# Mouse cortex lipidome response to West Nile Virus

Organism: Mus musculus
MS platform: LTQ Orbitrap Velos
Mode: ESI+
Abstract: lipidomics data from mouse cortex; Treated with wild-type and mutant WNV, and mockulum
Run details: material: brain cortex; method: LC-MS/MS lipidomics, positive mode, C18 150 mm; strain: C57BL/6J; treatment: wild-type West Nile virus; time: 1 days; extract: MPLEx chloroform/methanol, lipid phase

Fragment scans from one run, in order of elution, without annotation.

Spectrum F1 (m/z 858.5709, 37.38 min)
207.9455 = 14, 509.1824 = 33, 651.5747 = 23, 673.5247 = 100, 674.4248 = 5, 718.5625 = 4, 760.5273 = 45, 771.4685 = 55, 799.5238 = 13, 840.6193 = 6

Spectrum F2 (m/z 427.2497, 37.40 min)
128.9758 = 13, 178.9215 = 37, 194.9323 = 5, 247.0018 = 52, 261.0201 = 58, 269.1237 = 100, 287.2443 = 25, 329.0793 = 61, 345.1433 = 5, 409.3094 = 6

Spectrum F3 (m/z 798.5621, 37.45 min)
146.9814 = 14, 184.0728 = 36, 341.3104 = 2, 467.8365 = 2, 575.4991 = 4, 615.4941 = 100, 739.4863 = 5

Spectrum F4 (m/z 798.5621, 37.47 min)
544.4320 = 5, 615.4991 = 16, 657.6208 = 4, 738.6166 = 3, 739.5326 = 100, 780.5531 = 6

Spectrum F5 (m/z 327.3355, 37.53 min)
95.0851 = 6, 98.9839 = 100, 133.0842 = 5, 153.0693 = 12, 164.9190 = 7, 174.9918 = 20, 229.1011 = 9, 233.0352 = 19, 251.0461 = 6, 266.9850 = 5

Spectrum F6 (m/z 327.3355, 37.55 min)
133.0417 = 3, 137.1153 = 4, 175.0275 = 10, 249.7877 = 3, 250.9531 = 100, 253.0347 = 3, 267.1605 = 5, 281.1531 = 15, 309.2531 = 19, 310.2012 = 5

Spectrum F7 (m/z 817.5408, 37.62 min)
444.4448 = 24, 455.9433 = 25, 457.2316 = 69, 481.2539 = 100, 632.6038 = 35, 659.0186 = 23, 719.7467 = 41, 755.5438 = 27, 758.5142 = 76, 799.4968 = 82

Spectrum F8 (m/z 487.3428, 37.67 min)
206.0238 = 3, 208.0392 = 6, 292.3235 = 3, 348.3039 = 34, 386.2837 = 11, 404.2489 = 24, 469.3138 = 73, 470.3381 = 100, 471.3429 = 11

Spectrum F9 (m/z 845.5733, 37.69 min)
163.1110 = 40, 184.0724 = 7, 219.1734 = 100, 346.1748 = 8, 364.1855 = 19, 470.2272 = 11, 662.4803 = 9

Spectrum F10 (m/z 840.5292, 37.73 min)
341.2732 = 16, 588.2786 = 13, 606.4102 = 43, 655.5729 = 15, 663.6035 = 9, 681.5499 = 22, 699.5443 = 22, 779.5647 = 17, 804.6096 = 14, 822.5369 = 100

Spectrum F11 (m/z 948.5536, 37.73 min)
286.9889 = 7, 509.2022 = 19, 510.2055 = 37, 511.2086 = 20, 532.1880 = 7, 533.1843 = 6, 549.1890 = 5, 860.4229 = 17, 861.4299 = 100, 862.4355 = 18

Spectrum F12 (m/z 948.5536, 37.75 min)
618.2450 = 6, 619.3212 = 13, 620.2579 = 11, 859.6133 = 6, 860.4125 = 39, 861.5248 = 100, 862.4598 = 15, 863.6187 = 11, 931.5248 = 6, 946.9972 = 9

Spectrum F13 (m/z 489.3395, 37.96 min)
348.3506 = 28, 349.2999 = 15, 388.2302 = 7, 405.2307 = 8, 406.2389 = 20, 470.3657 = 24, 471.3296 = 100, 472.3079 = 91, 473.2751 = 17, 489.3463 = 39

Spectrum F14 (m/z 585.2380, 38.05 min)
211.1209 = 22, 339.9757 = 17, 521.4928 = 4, 539.6481 = 2, 566.1471 = 2, 567.4635 = 14, 568.1919 = 100

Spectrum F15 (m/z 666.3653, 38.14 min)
117.0098 = 4, 223.0513 = 3, 271.2044 = 5, 279.1141 = 8, 335.1761 = 9, 433.1549 = 4, 453.1208 = 7, 509.1843 = 35, 565.2463 = 19, 621.3087 = 100

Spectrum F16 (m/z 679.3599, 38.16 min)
177.1377 = 14, 350.4226 = 16, 450.3583 = 15, 479.5742 = 15, 531.4880 = 22, 549.4570 = 17, 593.8998 = 18, 637.4168 = 11, 661.4921 = 64, 662.5112 = 100

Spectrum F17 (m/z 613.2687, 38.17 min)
194.9839 = 45, 259.8225 = 24, 301.1303 = 13, 311.3608 = 30, 331.0756 = 40, 425.7450 = 19, 490.8832 = 24, 528.9719 = 33, 567.6506 = 100, 595.4728 = 73

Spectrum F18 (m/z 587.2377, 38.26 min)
211.1855 = 20, 212.1480 = 6, 213.2464 = 5, 341.0814 = 4, 342.0326 = 8, 567.9780 = 3, 569.4808 = 35, 570.2139 = 100

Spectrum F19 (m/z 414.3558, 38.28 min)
128.9534 = 25, 171.0038 = 10, 172.0085 = 10, 189.0149 = 21, 297.0712 = 11, 301.1410 = 47, 302.1432 = 100, 326.9644 = 11, 344.9742 = 27, 397.3333 = 12

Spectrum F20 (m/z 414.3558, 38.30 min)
301.2077 = 17, 302.3215 = 73, 313.1508 = 15, 339.3114 = 19, 358.3511 = 12, 366.2007 = 20, 371.1798 = 14, 379.1151 = 19, 396.3373 = 33, 397.4806 = 100

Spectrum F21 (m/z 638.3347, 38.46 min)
245.0838 = 2, 383.2026 = 2, 412.3508 = 3, 526.2164 = 2, 566.6119 = 3, 581.2964 = 14, 582.2475 = 100, 583.0767 = 2, 621.4897 = 4

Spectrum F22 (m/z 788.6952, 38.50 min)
184.1196 = 5, 397.1842 = 2, 435.3615 = 100, 603.5964 = 4, 647.5498 = 11, 665.5764 = 3, 712.8060 = 4, 730.7992 = 8, 745.4819 = 4, 770.6626 = 5

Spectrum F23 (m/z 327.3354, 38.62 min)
98.9839 = 100, 109.1007 = 9, 153.0691 = 18, 164.9200 = 11, 174.9912 = 20, 224.9776 = 6, 229.0994 = 5, 233.0351 = 25, 251.0447 = 5, 266.9862 = 7

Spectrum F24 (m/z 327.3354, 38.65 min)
174.9994 = 12, 250.9381 = 100, 253.1650 = 7, 255.2984 = 4, 263.2160 = 5, 267.1841 = 8, 281.2723 = 35, 291.1203 = 4, 299.2317 = 7, 309.2091 = 24

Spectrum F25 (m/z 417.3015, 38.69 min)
170.0343 = 10, 205.9934 = 23, 212.1864 = 2, 214.1923 = 2, 278.2270 = 5, 334.1913 = 49, 399.3587 = 3, 400.2814 = 100, 401.1815 = 2

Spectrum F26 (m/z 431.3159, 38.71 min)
170.0267 = 9, 205.9809 = 23, 208.8910 = 6, 226.2216 = 4, 228.2766 = 3, 292.3438 = 5, 318.8974 = 30, 320.8763 = 68, 348.1940 = 62, 414.2651 = 100

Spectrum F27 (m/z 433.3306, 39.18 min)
98.9839 = 100, 208.9522 = 20, 210.9493 = 27, 212.9458 = 3, 320.9183 = 4, 322.9152 = 3, 350.2419 = 2, 416.2878 = 3

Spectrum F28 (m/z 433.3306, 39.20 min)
127.0778 = 6, 208.8562 = 5, 210.9668 = 11, 275.1120 = 7, 293.1753 = 6, 318.9119 = 12, 320.8449 = 100, 322.0175 = 5, 322.8566 = 63, 416.2765 = 11

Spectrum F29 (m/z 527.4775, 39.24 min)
342.2991 = 11, 386.3470 = 50, 437.3919 = 29, 464.2995 = 23, 469.3495 = 21, 471.3371 = 13, 481.1960 = 15, 482.4460 = 100, 509.4806 = 100, 510.4205 = 60

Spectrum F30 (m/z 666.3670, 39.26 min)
215.1421 = 3, 223.0513 = 4, 271.2048 = 8, 279.1137 = 9, 335.1758 = 9, 433.1526 = 6, 453.1208 = 8, 509.1841 = 41, 565.2459 = 12, 621.3090 = 100

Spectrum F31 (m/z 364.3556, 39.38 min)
100.0415 = 100, 247.2712 = 18, 248.1269 = 15, 252.2140 = 7, 265.1861 = 8, 301.0656 = 7, 308.2483 = 8, 319.2332 = 8, 346.2229 = 21, 347.3008 = 26

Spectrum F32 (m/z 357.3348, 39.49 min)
115.0514 = 10, 227.2581 = 9, 245.1850 = 33, 267.0674 = 19, 268.0509 = 18, 269.0191 = 32, 285.3218 = 12, 297.0798 = 10, 339.2798 = 100, 340.2438 = 10

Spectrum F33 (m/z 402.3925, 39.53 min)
255.3023 = 22, 282.0265 = 12, 283.3340 = 23, 344.1959 = 13, 346.1095 = 15, 357.2463 = 63, 366.4429 = 39, 367.2599 = 18, 384.2657 = 100, 385.2257 = 45

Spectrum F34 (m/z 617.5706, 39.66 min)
244.1421 = 8, 334.3266 = 9, 335.2758 = 7, 402.3015 = 7, 512.7296 = 16, 543.4799 = 8, 559.6464 = 100, 561.4589 = 11, 574.6043 = 8, 599.4714 = 42

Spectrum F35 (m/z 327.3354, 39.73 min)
98.9841 = 100, 135.1169 = 5, 153.0696 = 8, 163.0846 = 4, 164.9201 = 12, 174.9918 = 19, 215.0689 = 6, 233.0350 = 17, 251.0455 = 6, 266.9855 = 6

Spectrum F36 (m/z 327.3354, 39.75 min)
175.0233 = 6, 177.1273 = 4, 239.1189 = 5, 251.0336 = 100, 253.1860 = 6, 255.2519 = 4, 267.0474 = 6, 281.2960 = 26, 309.1985 = 14, 310.2710 = 5

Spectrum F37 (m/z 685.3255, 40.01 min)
341.1955 = 13, 342.1733 = 12, 355.1981 = 22, 429.1316 = 65, 430.1482 = 100, 564.4724 = 20, 565.5794 = 14, 587.6028 = 13, 652.3188 = 12, 667.5949 = 41

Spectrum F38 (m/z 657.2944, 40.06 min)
274.1446 = 49, 292.1158 = 77, 454.2309 = 51, 485.1178 = 21, 559.4551 = 33, 596.8795 = 22, 622.3125 = 100, 639.5037 = 47, 640.2155 = 75, 648.1970 = 28

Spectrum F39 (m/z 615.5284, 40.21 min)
358.1310 = 26, 359.0307 = 29, 360.2090 = 38, 383.3291 = 21, 384.1916 = 23, 467.4427 = 26, 476.1352 = 28, 530.0585 = 45, 570.4088 = 79, 597.3964 = 100

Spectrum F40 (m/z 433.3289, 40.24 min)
85.0960 = 33, 127.0518 = 69, 141.0226 = 64, 275.1195 = 100, 289.1514 = 64, 293.1998 = 50, 307.1380 = 36, 320.8187 = 87, 322.8874 = 43, 433.3303 = 18

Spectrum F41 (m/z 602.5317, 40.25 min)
111.8672 = 20, 128.9527 = 37, 140.8903 = 18, 377.3436 = 38, 413.3598 = 72, 449.3933 = 43, 467.4085 = 100, 480.2028 = 18, 539.4692 = 21, 568.8171 = 18

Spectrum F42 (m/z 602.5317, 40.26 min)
235.1907 = 4, 265.1761 = 9, 392.1836 = 4, 446.3983 = 5, 517.0166 = 12, 539.4864 = 100, 542.4135 = 5, 557.4092 = 62, 574.9661 = 6, 584.4312 = 11

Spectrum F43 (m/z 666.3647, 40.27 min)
215.1429 = 3, 223.0516 = 5, 271.2048 = 7, 279.1140 = 10, 335.1760 = 10, 433.1525 = 6, 453.1211 = 8, 509.1845 = 40, 565.2466 = 12, 621.3092 = 100

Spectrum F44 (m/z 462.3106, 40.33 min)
124.9716 = 3, 179.0196 = 5, 206.9883 = 10, 220.0208 = 36, 236.2152 = 8, 254.2110 = 39, 256.2424 = 100, 257.1404 = 3, 444.3005 = 52, 445.2833 = 6

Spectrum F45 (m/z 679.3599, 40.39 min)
563.3290 = 30, 581.6037 = 25, 594.0429 = 39, 595.5020 = 23, 619.4135 = 23, 631.3218 = 26, 647.3492 = 36, 660.7172 = 56, 661.6318 = 80, 662.6238 = 100

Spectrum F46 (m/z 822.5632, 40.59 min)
183.9769 = 17, 368.1695 = 4, 496.4597 = 4, 586.3887 = 12, 604.3978 = 10, 681.5146 = 13, 766.4849 = 4, 779.5145 = 8, 804.5363 = 100, 805.2795 = 6

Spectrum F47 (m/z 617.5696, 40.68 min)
278.3066 = 3, 361.3835 = 3, 431.4406 = 3, 497.4645 = 3, 517.2109 = 3, 529.4495 = 6, 559.5161 = 100, 589.4549 = 3, 599.5382 = 11, 600.5303 = 3

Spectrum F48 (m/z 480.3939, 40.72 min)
434.2511 = 16, 435.2897 = 100, 462.4169 = 5, 463.3874 = 3

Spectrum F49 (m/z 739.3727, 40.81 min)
375.3232 = 34, 597.5499 = 99, 598.4863 = 100, 619.5349 = 26, 640.6818 = 50, 641.4846 = 21, 694.4617 = 50, 702.5388 = 25, 720.5902 = 33, 721.6289 = 44

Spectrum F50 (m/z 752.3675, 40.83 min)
124.9995 = 3, 184.0727 = 100, 185.0765 = 7, 186.0781 = 2, 194.1164 = 3, 227.8369 = 2, 389.2978 = 2, 457.3721 = 4, 471.3445 = 3, 473.3692 = 16

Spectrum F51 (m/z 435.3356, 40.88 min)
98.9840 = 77, 100.9883 = 2, 109.1010 = 5, 154.1221 = 100, 171.1487 = 88, 208.9528 = 3, 210.9493 = 11, 212.9464 = 3

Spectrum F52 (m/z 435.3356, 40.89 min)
154.0276 = 33, 171.1022 = 76, 277.0754 = 15, 290.1079 = 21, 291.0491 = 20, 320.8533 = 29, 322.8526 = 100, 324.8373 = 36, 417.2480 = 26, 418.3314 = 66

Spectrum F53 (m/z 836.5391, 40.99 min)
341.2458 = 6, 400.1437 = 7, 509.2014 = 6, 618.3282 = 41, 651.5925 = 100, 653.1359 = 5, 738.6410 = 13, 749.6112 = 14, 818.4858 = 6, 836.5472 = 90

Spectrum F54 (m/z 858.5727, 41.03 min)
91.8681 = 4, 110.0213 = 4, 120.9657 = 12, 184.0732 = 12, 192.1071 = 4, 207.9974 = 100, 550.6645 = 4, 651.5323 = 15, 673.5146 = 37, 771.4930 = 5

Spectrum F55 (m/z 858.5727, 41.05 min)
207.9954 = 8, 651.5850 = 15, 671.6102 = 3, 673.5464 = 100, 674.5889 = 3, 691.4292 = 2, 760.5076 = 14, 771.5640 = 43, 773.6343 = 2, 840.8530 = 4

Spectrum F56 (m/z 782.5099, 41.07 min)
184.0728 = 17, 219.1736 = 100, 260.1637 = 48, 303.1692 = 21, 346.1750 = 33

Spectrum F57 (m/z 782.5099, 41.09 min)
219.0670 = 3, 260.0740 = 31, 303.0700 = 7, 346.0984 = 36, 564.2832 = 100, 641.6747 = 4, 723.5913 = 4

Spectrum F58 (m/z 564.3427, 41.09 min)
219.1736 = 100, 260.1636 = 31, 346.1750 = 28

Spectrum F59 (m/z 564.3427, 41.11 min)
219.1253 = 10, 260.1378 = 12, 346.1383 = 100, 346.7704 = 4

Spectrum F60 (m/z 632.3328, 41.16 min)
163.0863 = 100, 341.2504 = 40, 447.2757 = 33, 534.5760 = 31, 545.3489 = 56, 569.7189 = 95, 572.2301 = 52, 573.4456 = 33, 576.4404 = 51, 614.5082 = 49
